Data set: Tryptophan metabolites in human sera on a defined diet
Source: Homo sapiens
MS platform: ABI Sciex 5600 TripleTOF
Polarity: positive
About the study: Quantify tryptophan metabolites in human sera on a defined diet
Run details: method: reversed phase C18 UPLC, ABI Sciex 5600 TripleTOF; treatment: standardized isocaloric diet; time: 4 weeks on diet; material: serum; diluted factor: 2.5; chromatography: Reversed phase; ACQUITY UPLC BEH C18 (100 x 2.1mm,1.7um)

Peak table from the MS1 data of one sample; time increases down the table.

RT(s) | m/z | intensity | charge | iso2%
766 | 115.973 | 3.4e2 | - | -
766 | 415.341 | 3.3e2 | - | -
766 | 363.219 | 2.9e2 | - | -
766 | 269.278 | 2.9e2 | - | -
766 | 337.239 | 2.8e2 | - | -
766 | 125.106 | 2.4e2 | - | -
766 | 150.142 | 2.3e2 | - | -
766 | 241.278 | 2.1e2 | - | -
766 | 467.314 | 2.1e2 | - | -
766 | 267.224 | 1.9e2 | - | -
766 | 103.964 | 1.8e2 | - | -
768 | 265.208 | 2.2e2 | - | -
768 | 293.205 | 1.9e2 | - | -
768 | 345.183 | 1.8e2 | - | -
768 | 123.110 | 1.5e2 | - | -
771 | 308.256 | 4.0e2 | - | -
773 | 279.263 | 5.6e2 | - | -
773 | 351.326 | 3.9e2 | - | -
773 | 263.192 | 2.6e2 | - | -
773 | 352.260 | 2.4e2 | - | -
773 | 440.320 | 2.3e2 | - | -
773 | 343.826 | 2.0e2 | - | -
773 | 237.134 | 1.4e2 | - | -
775 | 349.325 | 5.8e2 | - | -
775 | 310.273 | 4.9e2 | - | -
775 | 439.379 | 4.5e2 | - | -
775 | 495.318 | 4.4e2 | - | -
775 | 349.231 | 4.0e2 | - | -
775 | 466.347 | 3.9e2 | - | -
775 | 456.410 | 3.7e2 | - | -
775 | 483.413 | 3.7e2 | - | -
775 | 396.287 | 2.7e2 | - | -
775 | 365.236 | 2.4e2 | - | -
775 | 409.270 | 2.1e2 | - | -
775 | 374.273 | 2.0e2 | - | -
775 | 307.186 | 1.8e2 | - | -
775 | 323.185 | 1.5e2 | - | -
775 | 384.874 | 1.4e2 | - | -
775 | 247.195 | 1.2e2 | - | -
775 | 256.292 | 1.1e2 | - | -
777 | 276.263 | 4.2e2 | - | -
777 | 293.262 | 3.5e2 | - | -
777 | 354.303 | 3.3e2 | - | -
777 | 330.299 | 2.2e2 | - | -
777 | 255.187 | 1.9e2 | - | -
777 | 315.216 | 1.4e2 | - | -
777 | 326.270 | 1.3e2 | - | -
780 | 371.359 | 6.8e2 | - | -
780 | 329.268 | 5.3e2 | - | -
780 | 429.359 | 5.3e2 | - | -
780 | 463.395 | 3.7e2 | - | -
780 | 305.192 | 3.7e2 | - | -
780 | 277.172 | 2.3e2 | - | -
780 | 373.207 | 1.9e2 | - | -
780 | 199.114 | 1.7e2 | - | -
780 | 183.156 | 1.3e2 | - | -
782 | 221.213 | 7.6e2 | - | -
782 | 171.118 | 7.1e2 | - | -
782 | 465.301 | 5.9e2 | - | -
782 | 425.265 | 4.7e2 | - | -
782 | 163.128 | 3.4e2 | - | -
782 | 433.312 | 3.4e2 | - | -
782 | 361.207 | 3.4e2 | - | -
782 | 135.129 | 3.0e2 | - | -
782 | 161.148 | 1.4e2 | - | -
782 | 395.217 | 1.1e2 | - | -
784 | 379.221 | 3.3e2 | - | -
784 | 353.286 | 2.9e2 | - | -
784 | 363.259 | 2.0e2 | - | -
784 | 311.183 | 1.5e2 | - | -
784 | 414.280 | 1.5e2 | - | -
784 | 273.198 | 1.5e2 | - | -
787 | 291.190 | 6.6e2 | - | -
787 | 335.260 | 4.3e2 | - | -
787 | 198.206 | 3.3e2 | - | -
787 | 404.320 | 2.6e2 | - | -
787 | 355.331 | 2.2e2 | - | -
787 | 410.305 | 2.1e2 | - | -
787 | 307.259 | 1.8e2 | - | -
787 | 397.265 | 1.5e2 | - | -
789 | 249.211 | 6.2e2 | - | -
789 | 334.350 | 3.3e2 | - | -
789 | 313.180 | 3.2e2 | - | -
789 | 227.225 | 3.0e2 | - | -
789 | 368.227 | 2.9e2 | - | -
789 | 425.814 | 2.3e2 | - | -
789 | 321.243 | 2.0e2 | - | -
789 | 393.264 | 1.9e2 | - | -
789 | 315.209 | 1.8e2 | - | -
789 | 385.232 | 1.7e2 | - | -
789 | 447.432 | 1.4e2 | - | -
789 | 220.202 | 1.4e2 | - | -
791 | 279.224 | 6.3e2 | - | -
791 | 370.293 | 4.1e2 | - | -
791 | 237.173 | 3.6e2 | - | -
791 | 295.275 | 3.0e2 | - | -
791 | 400.818 | 2.5e2 | - | -
791 | 436.394 | 2.4e2 | - | -
791 | 422.833 | 2.4e2 | - | -
791 | 199.189 | 2.2e2 | - | -
